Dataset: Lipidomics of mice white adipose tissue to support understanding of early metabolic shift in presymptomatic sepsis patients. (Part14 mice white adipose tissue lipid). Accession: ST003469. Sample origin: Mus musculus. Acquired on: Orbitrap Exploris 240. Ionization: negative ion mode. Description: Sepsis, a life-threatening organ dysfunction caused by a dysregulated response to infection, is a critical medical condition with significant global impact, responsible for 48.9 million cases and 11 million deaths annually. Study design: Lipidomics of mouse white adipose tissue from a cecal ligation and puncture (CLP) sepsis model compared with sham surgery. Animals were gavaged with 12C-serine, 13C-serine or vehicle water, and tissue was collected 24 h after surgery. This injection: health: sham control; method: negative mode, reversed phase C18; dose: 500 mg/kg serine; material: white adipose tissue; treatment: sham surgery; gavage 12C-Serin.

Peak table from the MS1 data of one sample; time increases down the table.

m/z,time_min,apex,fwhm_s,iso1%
801.344,10.96,1.5e5,14,-
715.424,10.96,1.0e5,3,-
550.798,10.96,8.3e4,5,-
225.798,10.96,7.9e4,5,-
488.828,10.96,5.8e4,60,-
263.889,10.97,2.1e5,150,-
482.811,10.97,9.1e4,7,-
514.164,10.97,6.8e4,13,-
231.932,10.99,4.5e5,3,-
830.377,10.99,2.9e5,12,60
231.918,10.99,2.7e5,105,-
512.166,10.99,2.3e5,14,-
313.968,10.99,2.1e5,148,-
820.348,10.99,2.1e5,13,-
361.889,10.99,2.0e5,3,-
750.325,10.99,1.9e5,12,41
205.988,10.99,1.9e5,7,-
307.936,10.99,1.9e5,5,-
840.405,10.99,1.7e5,7,54
782.336,10.99,1.6e5,14,-
1124.169,10.99,1.5e5,5,-
420.841,10.99,1.3e5,12,-
760.354,10.99,1.2e5,9,44
1126.168,10.99,1.2e5,9,-
252.927,10.99,1.0e5,9,-
262.858,10.99,9.9e4,4,-
626.253,10.99,9.8e4,14,-
323.997,10.99,9.8e4,7,-
823.347,10.99,9.8e4,13,75
317.965,10.99,9.5e4,5,-
390.872,10.99,9.2e4,4,-
779.479,10.99,9.1e4,9,-
293.884,10.99,9.0e4,5,-
367.906,10.99,8.9e4,5,-
283.856,10.99,8.6e4,44,-
274.960,10.99,8.6e4,6,-
266.968,10.99,7.4e4,4,-
804.361,10.99,7.1e4,5,-
315.965,10.99,6.8e4,27,-
829.380,10.99,6.6e4,11,-
